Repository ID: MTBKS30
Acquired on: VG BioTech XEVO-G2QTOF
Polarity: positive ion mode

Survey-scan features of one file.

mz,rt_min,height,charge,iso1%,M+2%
147.932,2.12,1.2e2,-,-,-
251.140,2.13,1.4e2,-,-,-
352.236,2.13,2.3e2,-,-,-
139.040,2.13,1.5e2,-,-,-
150.072,2.13,1.1e2,-,-,-
175.026,2.13,1.2e2,-,-,-
311.136,2.13,1.1e2,-,-,-
460.222,2.14,3.8e2,-,-,-
286.139,2.14,1.8e2,-,-,-
142.123,2.14,1.1e2,-,-,-
181.061,2.14,3.4e2,-,-,-
193.070,2.14,1.1e2,-,-,-
460.213,2.15,2.6e2,-,-,-
272.075,2.15,1.2e2,-,-,-
563.159,2.15,1.0e2,-,-,-
409.048,2.15,2.0e2,-,-,-
181.045,2.15,1.5e2,-,-,-
458.207,2.15,1.3e2,-,-,-
127.072,2.16,2.9e2,-,-,-
98.986,2.16,1.1e2,-,-,-
202.945,2.16,1.8e2,-,-,-
176.091,2.16,1.2e2,-,-,-
370.243,2.17,3.2e2,-,-,-
538.124,2.17,1.2e2,-,-,-
199.987,2.17,1.2e2,-,-,-
467.052,2.17,3.9e2,-,-,-
193.073,2.17,3.2e2,-,-,-
111.021,2.17,1.9e2,-,-,-
313.091,2.17,1.0e2,-,-,-
148.063,2.18,1.6e2,-,-,-
139.039,2.19,2.9e2,-,-,-
371.091,2.19,2.0e2,-,-,-
443.161,2.19,1.9e2,-,-,-
124.075,2.19,1.7e2,-,-,-
181.052,2.19,1.4e2,-,-,-
89.510,2.20,1.1e2,-,-,-
247.130,2.20,2.2e2,-,-,-
450.202,2.20,1.7e2,-,-,-
182.988,2.23,2.6e2,-,-,-
258.135,2.23,1.5e2,-,-,-
173.127,2.23,1.2e2,-,-,-
193.069,2.24,3.9e2,-,-,-
110.018,2.24,2.0e2,-,-,-
373.113,2.24,2.0e2,-,-,-
154.989,2.24,1.5e2,-,-,-
242.978,2.24,1.4e2,-,-,-
130.051,2.24,1.1e2,-,-,-
356.020,2.24,1.0e2,-,-,-
186.955,2.24,2.7e2,-,-,-
171.996,2.24,1.2e2,-,-,-
171.147,2.24,1.1e2,-,-,-
158.006,2.24,1.0e2,-,-,-
156.966,2.24,1.0e2,-,-,-
380.158,2.25,2.2e2,-,-,-
186.959,2.25,2.1e2,-,-,-
112.017,2.25,1.7e2,-,-,-
129.020,2.25,1.6e2,-,-,-
215.102,2.25,1.5e2,-,-,-
129.054,2.25,1.2e2,-,-,-
136.074,2.25,1.0e2,-,-,-
158.083,2.26,1.4e2,-,-,-
492.189,2.26,1.1e2,-,-,-
199.986,2.26,1.1e2,-,-,-
103.054,2.27,3.4e2,-,-,-
138.054,2.27,2.0e2,-,-,-
163.042,2.27,1.5e2,-,-,-
121.064,2.28,3.0e2,-,-,-
138.090,2.28,2.4e2,-,-,-
107.050,2.28,2.0e2,-,-,-
398.182,2.28,2.0e2,-,-,-
127.038,2.28,1.7e2,-,-,-
190.086,2.29,2.8e2,-,-,-
132.052,2.29,2.6e2,-,-,-
485.222,2.29,1.6e2,-,-,-
135.069,2.30,2.8e2,-,-,-
181.072,2.30,1.8e2,-,-,-
153.137,2.30,1.2e2,-,-,-
482.199,2.30,1.1e2,-,-,-
158.072,2.31,3.7e2,-,-,-
135.066,2.31,2.0e2,-,-,-
237.085,2.31,3.8e2,-,-,-
202.949,2.32,3.9e2,-,-,-
485.209,2.32,2.9e2,-,-,-
156.102,2.33,1.5e2,-,-,-
199.989,2.34,2.7e2,-,-,-
126.038,2.34,1.4e2,-,-,-
157.013,2.34,1.3e2,-,-,-
358.088,2.34,1.2e2,-,-,-
188.037,2.34,3.9e2,-,-,-
203.140,2.34,1.2e2,-,-,-
449.217,2.34,1.0e2,-,-,-
195.123,2.35,1.8e2,-,-,-
151.037,2.35,1.1e2,-,-,-
112.074,2.35,1.0e2,-,-,-
382.177,2.35,1.0e2,-,-,-
382.187,2.38,2.9e2,-,-,-
251.142,2.38,2.7e2,-,-,-
154.990,2.38,2.1e2,-,-,-
308.091,2.38,1.8e2,-,-,-
227.104,2.38,1.7e2,-,-,-
129.020,2.38,2.5e2,-,-,-
186.952,2.39,3.6e2,-,-,-
202.953,2.39,3.9e2,-,-,-
331.080,2.39,2.3e2,-,-,-
605.229,2.39,1.9e2,-,-,-
196.090,2.39,1.4e2,-,-,-
169.972,2.39,2.2e2,-,-,-
181.051,2.39,1.4e2,-,-,-
131.069,2.39,1.4e2,-,-,-
338.186,2.39,1.1e2,-,-,-
186.959,2.40,3.6e2,-,-,-
148.061,2.40,2.1e2,-,-,-
338.179,2.40,1.2e2,-,-,-
159.965,2.40,1.2e2,-,-,-
200.090,2.41,1.3e2,-,-,-
113.055,2.41,1.1e2,-,-,-
110.023,2.41,1.8e2,-,-,-
258.074,2.41,1.5e2,-,-,-
373.103,2.41,1.4e2,-,-,-
139.040,2.42,1.7e2,-,-,-
147.047,2.42,1.7e2,-,-,-
169.054,2.42,1.5e2,-,-,-
193.069,2.42,1.4e2,-,-,-
163.044,2.42,1.3e2,-,-,-
258.067,2.42,1.4e2,-,-,-
221.095,2.43,2.5e2,-,-,-
202.109,2.43,2.0e2,-,-,-
709.192,2.44,3.6e2,1,44,-
199.988,2.44,1.6e2,-,-,-
163.039,2.44,3.2e2,-,-,-
166.089,2.44,1.9e2,-,-,-
182.959,2.44,1.4e2,-,-,-
411.070,2.44,1.1e2,-,-,-
517.156,2.45,3.0e2,-,-,-
186.112,2.45,2.8e2,-,-,-
111.043,2.45,1.3e2,-,-,-
808.289,2.45,1.2e2,-,-,-
709.206,2.46,3.8e2,1,42,-
130.963,2.46,3.6e2,-,-,-
155.034,2.46,2.2e2,-,-,-
147.044,2.46,1.8e2,-,-,-
253.144,2.46,1.6e2,-,-,-
371.101,2.46,1.5e2,-,-,-
373.118,2.46,1.7e2,-,-,-
249.125,2.46,1.4e2,-,-,-
710.224,2.46,1.4e2,-,-,-
130.045,2.46,1.1e2,-,-,-
467.050,2.46,1.0e2,-,-,-
193.071,2.47,1.9e2,-,-,-
283.172,2.47,1.6e2,-,-,-
112.075,2.47,1.2e2,-,-,-
646.258,2.47,1.1e2,-,-,-
186.956,2.48,4.0e2,-,-,-
184.986,2.48,1.4e2,-,-,-
219.051,2.48,1.4e2,-,-,-
254.105,2.48,1.1e2,-,-,-
176.093,2.48,1.1e2,-,-,-
605.239,2.48,3.9e2,1,28,-
129.022,2.48,1.7e2,-,-,-
157.050,2.48,1.3e2,-,-,-
160.096,2.48,1.2e2,-,-,-
141.957,2.49,4.1e2,-,-,-
147.042,2.49,2.7e2,-,-,-
130.051,2.49,1.6e2,-,-,-
182.985,2.49,3.1e2,-,-,-
189.123,2.49,1.6e2,-,-,-
190.051,2.49,1.2e2,-,-,-
110.020,2.50,3.8e2,-,-,-
924.348,2.50,1.6e2,-,-,-
169.976,2.53,3.7e2,-,-,-
955.325,2.53,2.1e2,-,-,-
954.312,2.53,1.7e2,-,-,-
142.086,2.53,1.5e2,-,-,-
955.363,2.53,1.3e2,-,-,-
147.045,2.53,3.0e2,-,-,-
646.264,2.53,1.8e2,-,-,-
154.992,2.54,1.7e2,-,-,-
99.080,2.54,1.4e2,-,-,-
89.507,2.54,1.1e2,-,-,-
112.017,2.55,2.4e2,-,-,-
413.083,2.55,1.7e2,-,-,-
137.060,2.55,1.6e2,-,-,-
115.076,2.55,1.5e2,-,-,-
153.055,2.56,2.5e2,-,-,-
342.207,2.56,1.9e2,-,-,-
195.066,2.56,2.4e2,-,-,-
135.100,2.57,1.2e2,-,-,-
353.994,2.57,1.2e2,-,-,-
213.071,2.57,1.1e2,-,-,-
646.243,2.57,2.5e2,-,-,-
258.131,2.57,2.2e2,-,-,-
339.047,2.57,2.2e2,-,-,-
160.096,2.57,1.9e2,-,-,-
647.255,2.57,1.3e2,-,-,-
177.054,2.58,4.0e2,-,-,-
195.063,2.58,2.5e2,-,-,-
199.986,2.58,2.0e2,-,-,-
213.076,2.58,1.7e2,-,-,-
793.302,2.58,1.5e2,-,-,-
499.150,2.58,1.8e2,-,-,-
808.292,2.58,1.6e2,-,-,-
146.114,2.58,1.4e2,-,-,-
281.099,2.58,1.0e2,-,-,-
115.077,2.58,1.0e2,-,-,-
202.952,2.59,3.0e2,-,-,-
171.990,2.59,1.8e2,-,-,-
985.390,2.59,1.3e2,-,-,-
141.957,2.59,3.7e2,-,-,-
168.072,2.59,1.0e2,-,-,-
630.250,2.60,1.2e2,-,-,-
158.002,2.60,1.1e2,-,-,-
157.012,2.60,1.1e2,-,-,-
709.194,2.60,1.1e2,-,-,-
984.365,2.61,3.1e2,-,-,-
113.963,2.61,2.1e2,-,-,-
184.981,2.61,1.6e2,-,-,-
146.117,2.61,3.2e2,-,-,-
265.157,2.61,2.7e2,-,-,-
985.351,2.61,2.1e2,1,74,-
454.188,2.61,1.8e2,-,-,-
647.268,2.61,1.2e2,-,-,-
156.969,2.61,1.1e2,-,-,-
182.986,2.61,2.7e2,-,-,-
112.015,2.61,2.1e2,-,-,-
168.066,2.61,1.9e2,-,-,-
266.167,2.61,1.8e2,-,-,-
955.352,2.61,1.3e2,-,-,-
186.956,2.62,3.6e2,-,-,-
128.951,2.62,3.5e2,-,-,-
519.151,2.62,2.1e2,-,-,-
207.061,2.62,1.2e2,-,-,-
110.521,2.62,1.2e2,-,-,-
111.020,2.62,3.8e2,-,-,-
258.133,2.62,1.7e2,-,-,-
485.208,2.62,1.3e2,-,-,-
438.105,2.62,1.4e2,-,-,-
984.383,2.62,1.4e2,-,-,-
130.052,2.62,1.0e2,-,-,-
484.212,2.63,3.1e2,-,-,-
202.952,2.63,2.7e2,-,-,-
147.931,2.63,1.2e2,-,-,-
501.139,2.63,2.3e2,-,-,-
115.075,2.63,1.6e2,-,-,-
148.059,2.63,1.2e2,-,-,-
273.057,2.63,1.1e2,-,-,-
151.073,2.63,1.1e2,-,-,-
474.109,2.63,1.9e2,-,-,-
535.146,2.63,1.0e2,-,-,-
519.145,2.64,3.1e2,-,-,-
159.962,2.64,2.0e2,-,-,-
158.001,2.64,1.0e2,-,-,-
239.149,2.64,1.6e2,-,-,-
822.307,2.65,3.3e2,-,-,-
141.958,2.65,2.4e2,-,-,-
137.057,2.65,2.0e2,-,-,-
1090.256,2.65,1.7e2,2,78,-
735.166,2.65,1.5e2,-,-,-
660.262,2.65,1.4e2,-,-,-
137.061,2.66,3.4e2,-,-,-
323.055,2.66,3.4e2,-,-,-
737.155,2.66,2.8e2,-,-,-
736.152,2.66,2.7e2,-,-,-
193.068,2.66,2.0e2,-,-,-
224.127,2.66,1.3e2,-,-,-
153.125,2.66,1.1e2,-,-,-
804.139,2.70,3.0e2,-,-,-
745.146,2.70,2.4e2,1,48,-
706.145,2.70,1.2e2,-,-,-
171.989,2.71,2.2e2,-,-,-
723.196,2.71,1.9e2,-,-,-
809.129,2.72,2.4e2,-,-,-
341.070,2.72,1.8e2,-,-,-
803.123,2.73,3.1e2,1,50,-
705.187,2.73,1.5e2,-,-,-
803.156,2.74,2.3e2,-,-,-
499.145,2.74,1.9e2,-,-,-
394.592,2.74,1.8e2,-,-,-
374.075,2.74,1.4e2,-,-,-
706.174,2.74,1.2e2,-,-,-
386.603,2.74,1.1e2,-,-,-
808.131,2.75,3.7e2,-,-,-
499.129,2.75,2.6e2,-,-,-
762.099,2.75,2.5e2,-,-,-
307.165,2.75,2.4e2,-,-,-
661.196,2.75,1.8e2,-,-,-
202.951,2.75,1.2e2,-,-,-
659.176,2.75,1.1e2,-,-,-
748.164,2.76,2.9e2,-,-,-
737.146,2.76,1.6e2,-,-,-
761.110,2.76,1.5e2,-,-,-
169.084,2.76,1.2e2,-,-,-
808.102,2.77,3.0e2,-,-,-
762.125,2.77,2.3e2,-,-,-
630.241,2.77,1.8e2,-,-,-
693.178,2.77,1.7e2,-,-,-
793.305,2.77,1.6e2,-,-,-
130.048,2.77,1.4e2,-,-,-
711.643,2.77,1.1e2,-,-,-
1089.261,2.77,1.0e2,-,-,-
658.154,2.77,3.0e2,-,-,-
727.231,2.77,2.4e2,-,-,-
763.112,2.77,2.3e2,-,-,-
153.091,2.77,1.2e2,-,-,-
519.133,2.77,1.1e2,-,-,-
718.122,2.79,1.4e2,-,-,-
199.987,2.80,1.3e2,-,-,-
513.096,2.80,1.2e2,-,-,-
674.159,2.81,2.4e2,-,-,-
181.085,2.81,1.8e2,-,-,-
401.573,2.81,1.7e2,-,-,-
127.075,2.81,1.2e2,-,-,-
202.948,2.81,1.2e2,-,-,-
184.985,2.81,1.1e2,-,-,-
804.145,2.81,1.1e2,-,-,-
141.960,2.83,2.3e2,-,-,-
736.149,2.84,3.9e2,2,105,-
182.984,2.84,2.9e2,-,-,-
137.059,2.84,2.4e2,-,-,-
531.115,2.84,2.3e2,-,-,-
345.129,2.84,2.2e2,-,-,-
659.161,2.84,2.0e2,-,-,-
337.098,2.84,1.8e2,-,-,-
179.034,2.85,2.9e2,-,-,-
727.219,2.85,2.7e2,-,-,-
658.144,2.85,2.3e2,-,-,-
712.196,2.85,2.2e2,-,-,-
724.197,2.85,2.1e2,-,-,-
1088.751,2.85,1.4e2,2,193,-
190.085,2.86,3.5e2,-,-,-
341.062,2.86,2.2e2,-,-,-
519.145,2.86,2.0e2,-,-,-
734.133,2.86,1.7e2,-,-,-
172.074,2.86,1.6e2,-,-,-
499.139,2.86,1.5e2,-,-,-
1091.253,2.86,1.4e2,-,-,-
169.089,2.86,1.1e2,-,-,-
313.065,2.86,1.1e2,-,-,-
1445.341,2.86,1.0e2,-,-,-
129.020,2.86,1.0e2,-,-,-
517.121,2.87,3.9e2,1,38,-
734.646,2.87,2.6e2,2,100,-
487.131,2.87,2.5e2,-,-,-
499.122,2.87,2.4e2,-,-,-
128.950,2.87,2.1e2,-,-,-
724.213,2.87,1.9e2,-,-,-
728.672,2.87,1.4e2,-,-,-
125.060,2.87,1.1e2,-,-,-
177.055,2.88,3.5e2,-,-,-
382.064,2.88,3.2e2,-,-,-
745.139,2.88,2.9e2,-,-,-
1415.368,2.88,2.7e2,1,95,-
273.060,2.88,1.6e2,-,-,-
224.124,2.88,1.4e2,-,-,-
533.117,2.88,1.1e2,-,-,-
127.072,2.88,1.0e2,-,-,-
723.173,2.89,2.6e2,1,74,-
131.048,2.89,2.4e2,-,-,-
403.073,2.89,2.0e2,-,-,-
402.071,2.89,1.8e2,-,-,-
689.184,2.89,1.6e2,-,-,-
339.043,2.89,1.2e2,-,-,-
469.108,2.90,2.2e2,-,-,-
721.158,2.90,1.8e2,-,-,-
1415.409,2.90,1.7e2,-,-,-
381.560,2.90,1.2e2,-,-,-
594.249,2.90,1.2e2,-,-,-
693.220,2.90,1.1e2,-,-,-
130.162,2.90,1.0e2,-,-,-
721.175,2.91,2.2e2,-,-,-
130.052,2.91,1.4e2,-,-,-
158.001,2.92,1.3e2,-,-,-
386.597,2.92,1.2e2,-,-,-
803.136,2.92,1.1e2,-,-,-
153.088,2.94,1.3e2,-,-,-
154.987,2.94,1.0e2,-,-,-
154.992,2.97,2.1e2,-,-,-
356.098,2.97,1.6e2,-,-,-
153.128,2.97,1.0e2,-,-,-
613.166,2.98,3.9e2,-,-,-
354.093,2.98,2.7e2,-,-,-
711.195,2.98,2.5e2,-,-,-
308.092,2.98,1.8e2,-,-,-
370.114,2.98,1.7e2,-,-,-
199.987,2.98,1.5e2,-,-,-
175.058,2.98,1.2e2,-,-,-
141.956,2.98,2.4e2,-,-,-
387.151,2.98,2.3e2,-,-,-
113.963,2.99,2.4e2,-,-,-
705.163,2.99,2.3e2,-,-,-
747.165,2.99,1.9e2,-,-,-
147.043,2.99,1.8e2,-,-,-
139.040,2.99,1.5e2,-,-,-
169.976,2.99,2.3e2,-,-,-
658.159,2.99,1.2e2,-,-,-
153.053,2.99,1.1e2,-,-,-
169.980,3.00,2.7e2,-,-,-
127.075,3.00,1.5e2,-,-,-
180.101,3.00,1.5e2,-,-,-
148.062,3.00,1.4e2,-,-,-
447.110,3.00,1.8e2,-,-,-
